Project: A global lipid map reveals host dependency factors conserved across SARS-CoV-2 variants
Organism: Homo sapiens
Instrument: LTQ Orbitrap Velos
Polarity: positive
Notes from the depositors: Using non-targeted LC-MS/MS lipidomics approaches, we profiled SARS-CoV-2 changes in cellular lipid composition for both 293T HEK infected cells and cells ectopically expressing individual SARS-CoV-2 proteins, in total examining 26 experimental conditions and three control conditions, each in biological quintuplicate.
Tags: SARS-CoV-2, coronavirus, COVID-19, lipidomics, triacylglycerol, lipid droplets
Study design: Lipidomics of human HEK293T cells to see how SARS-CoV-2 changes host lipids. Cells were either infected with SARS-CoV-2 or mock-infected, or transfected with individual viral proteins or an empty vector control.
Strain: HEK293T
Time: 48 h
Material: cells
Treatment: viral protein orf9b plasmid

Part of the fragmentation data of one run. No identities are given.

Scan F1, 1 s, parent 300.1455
strong (>30%): 270.9187 283.2725
medium (5-30%): 211.1327 242.2541 243.2640 264.1515 267.8057 270.0567 281.1790 290.9052
weak (<5%): 125.9897 231.2184 233.2053 259.1554

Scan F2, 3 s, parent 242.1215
strong (>30%): 224.1436 225.1233
medium (5-30%): 105.9657 142.1433 178.0723 196.1264 200.0464 207.2030
weak (<5%): 135.1179

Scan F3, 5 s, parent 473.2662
strong (>30%): 150.0338 197.1906 209.0422 225.1731 322.9414 355.1962 357.3337 371.0068 388.0684 405.1185 413.2974 415.3548 441.3767 456.5431
medium (5-30%): 191.1728 313.9700 351.0412 385.1734 390.9665 429.5187 446.9055
weak (<5%): 455.3693

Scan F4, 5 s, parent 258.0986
strong (>30%): 258.0966
weak (<5%): 106.9065 127.0647 132.0291 158.8346 184.8033 191.8440 195.0176 252.8991

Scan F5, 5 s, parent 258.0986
strong (>30%): 184.2874 240.5047
medium (5-30%): 84.0578 109.2925 187.2224 198.3326 241.4559
weak (<5%): 59.2133 62.0193 96.1949 197.4731 199.2758

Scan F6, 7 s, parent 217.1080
strong (>30%): 173.0999 199.1396
medium (5-30%): 111.1159 128.9047 155.0421 189.2006
weak (<5%): 125.1094 200.1351

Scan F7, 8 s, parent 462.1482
strong (>30%): 445.1191
medium (5-30%): 403.8493 443.2756 444.2639
weak (<5%): 121.0616 182.9749 270.1283 278.9759 289.2528 291.2929 328.0392 379.4113 429.0847 442.0925 446.8319

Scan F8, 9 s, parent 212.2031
strong (>30%): 86.1229 136.0955 194.0871 195.1880
medium (5-30%): 126.0908 141.1438 141.8645
weak (<5%): 157.0417 178.1854 180.1795

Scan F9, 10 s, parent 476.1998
strong (>30%): 369.1552 459.2391
medium (5-30%): 221.1572 295.2200 458.1063
weak (<5%): 107.0181 133.0780 153.0239 265.1752 268.1769 281.1754 283.9170 292.9641 325.1731 347.2622 364.1657 377.3007 384.9682 391.0092 395.0248 408.1063 416.2029 419.3727 425.4609 431.8522 434.0150 443.3010 457.1054

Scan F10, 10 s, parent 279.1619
strong (>30%): 205.0360 261.2919
medium (5-30%): 109.1389 125.1384 148.9987 181.1685 187.2284 193.1183 199.0081 201.1811 219.0408 221.0902 223.2834 237.2818 262.3069
weak (<5%): 145.1284 163.0948 173.1218 243.7604 251.2982 264.1136

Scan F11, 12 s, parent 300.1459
strong (>30%): 123.0846 225.2327 239.8105 255.2159 258.1058 281.2788
medium (5-30%): 102.0385 108.0568 158.9547 167.0932 243.1741

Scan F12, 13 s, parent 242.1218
strong (>30%): 167.0983 225.2078
medium (5-30%): 142.1473 157.1868

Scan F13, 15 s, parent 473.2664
strong (>30%): 381.1700 390.9150 412.8669 415.1805
medium (5-30%): 137.0435 204.1631 238.2541 255.2020 271.1277 311.1721 321.3522 325.2621 333.1763 339.0176 343.1933 355.9278 357.2851 387.9308 392.4394 397.2791 399.2511 417.1873 428.3572 429.0009 456.4855
weak (<5%): 184.8042

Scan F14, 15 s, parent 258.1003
strong (>30%): 258.0967
weak (<5%): 104.9715 114.0473 136.1231 171.9162 207.9124

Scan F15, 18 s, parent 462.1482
strong (>30%): 445.2004
medium (5-30%): 381.0223 444.4913
weak (<5%): 255.1774 385.4324 403.0378 403.9947 445.8210 457.0955

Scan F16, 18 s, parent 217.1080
strong (>30%): 155.0724 173.1431 199.2206
medium (5-30%): 143.0997 157.1422 175.0309
weak (<5%): 111.0484 124.9705 158.1799 189.2126

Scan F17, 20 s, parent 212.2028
strong (>30%): 136.1622 178.1824 179.1920
medium (5-30%): 150.1574

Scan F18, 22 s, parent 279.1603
strong (>30%): 149.0475 205.1199 261.1764
medium (5-30%): 80.9925 123.1183 146.1491 151.0846 163.0586 167.0855 177.0887 179.1641 181.1995 201.1918 236.9877
weak (<5%): 122.0874 137.0558 204.0204 221.0522

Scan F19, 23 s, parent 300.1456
strong (>30%): 107.9892 171.2023 201.1162 207.1388 225.1878 240.2412 240.9208 243.2840 272.2850 282.2740 283.2860
medium (5-30%): 209.1020 214.9931 229.2438

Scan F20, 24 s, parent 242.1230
strong (>30%): 225.1796
medium (5-30%): 58.0043 182.0814 224.1765
weak (<5%): 83.0501

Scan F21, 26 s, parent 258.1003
strong (>30%): 258.0969
weak (<5%): 117.0521 120.9382 134.1623 137.1613 157.1017 209.1900 214.0583

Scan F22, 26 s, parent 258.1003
strong (>30%): 240.8736
medium (5-30%): 58.1416 104.1857 142.2685 171.2418 212.3363 230.2763
weak (<5%): 76.2135

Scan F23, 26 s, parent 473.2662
strong (>30%): 357.2710 389.1200 390.7140 414.9846 417.4273 429.0524 455.5301 456.4881
medium (5-30%): 112.1176 136.0489 325.1455 325.9363 339.1176 345.2550 355.8347 368.2537 369.3367 375.1427 377.6884 385.3045 388.0157 391.3423 397.3441 399.3775 400.2595 405.2165 411.4031 413.1834 415.8729 437.3619 457.5548
weak (<5%): 181.2264 285.2664

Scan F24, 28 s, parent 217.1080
strong (>30%): 155.0826 173.1564 199.0899
medium (5-30%): 111.1390 133.1458 158.1100

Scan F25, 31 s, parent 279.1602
strong (>30%): 144.1621 148.9556 166.8503 196.9280 199.7665 220.9715 222.7885 261.2213

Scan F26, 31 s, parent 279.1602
strong (>30%): 205.2076 221.1270 243.2795 261.2997
medium (5-30%): 129.0003 149.0453 151.1670 159.1653 165.1323 166.9406 197.1374 219.0514 223.2597

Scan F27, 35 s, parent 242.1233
strong (>30%): 224.1762 225.1431
medium (5-30%): 97.1178 142.0677 205.9686 207.2474

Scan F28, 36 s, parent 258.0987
strong (>30%): 258.0970
weak (<5%): 102.0000 103.9354 113.0761 117.8551 131.1343 138.8788 144.0037 148.9951 159.1207 164.9590 186.0580 194.0175

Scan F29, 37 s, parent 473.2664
strong (>30%): 455.1200
medium (5-30%): 152.9908 219.2286 253.0892 265.8373 267.0151 307.1605 327.2477 341.0271 357.2839 367.1874 369.2626 388.1024 388.9666 392.0820 414.9533 417.2588 429.3458 430.2317 456.1286
weak (<5%): 179.0099 239.0916 247.1325 269.1697 342.2080 373.0866

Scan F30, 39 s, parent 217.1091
strong (>30%): 155.1500 173.1087 199.2008
medium (5-30%): 85.0968 99.0797 111.1194 143.1711 157.1510 158.1024 173.9358 176.0052
weak (<5%): 129.1123 156.2005

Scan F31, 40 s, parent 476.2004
strong (>30%): 459.1563
medium (5-30%): 295.1526 369.2027 458.2006
weak (<5%): 167.1789 178.9855 221.2091 232.2431 240.0840 262.2971 266.1355 308.9575 346.0990 391.0771 395.0612 416.1714 423.4077 434.8165 443.3121 460.0722

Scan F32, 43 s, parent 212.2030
strong (>30%): 136.1690 138.1123 152.1516 179.1885 195.0873
medium (5-30%): 171.1583 180.1841

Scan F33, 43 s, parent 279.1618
strong (>30%): 153.1314 166.8867 196.9260 217.8842 220.9729 225.0255 270.1479
medium (5-30%): 103.8828 116.9376

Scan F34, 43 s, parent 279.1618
strong (>30%): 149.0862 205.0740
medium (5-30%): 133.1734 175.1605 197.1367 219.1849 220.9397 237.2550 243.2705 251.1275 261.2550
weak (<5%): 111.1193 121.0903 161.1313 167.1485 233.2580

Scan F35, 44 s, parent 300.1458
strong (>30%): 282.3243 283.3129
medium (5-30%): 147.1055 166.1693 215.1074 225.1400 227.0904 239.1577 241.0582 273.2857
weak (<5%): 86.9968 89.9721 100.0064 102.0516 109.0524 122.1358 128.9921 239.8711 264.0802 268.2649

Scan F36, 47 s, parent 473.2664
strong (>30%): 330.2016 388.3289 389.0659 391.0139 399.4018 415.0276 438.0833 455.3458 456.3200
medium (5-30%): 128.9227 240.1691 267.2717 323.0132 342.2198 429.1155 432.1219
weak (<5%): 412.9514

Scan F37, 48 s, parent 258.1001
strong (>30%): 258.0971
weak (<5%): 95.9164 138.8471 186.9750 210.7857

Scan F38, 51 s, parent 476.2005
strong (>30%): 459.2551
medium (5-30%): 369.2788 417.1404 443.1369 457.9435 459.8815
weak (<5%): 137.0761 200.1828 295.0390 360.0117 391.1877 394.1806 418.4355

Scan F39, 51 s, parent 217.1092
strong (>30%): 155.1664 173.1415 199.2278
medium (5-30%): 111.1373 122.1379 129.1232 143.0563 200.2161
weak (<5%): 55.0298 125.1130

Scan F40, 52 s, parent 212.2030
strong (>30%): 136.0864 194.1497
medium (5-30%): 122.0639 152.0364 165.1886
weak (<5%): 156.1026
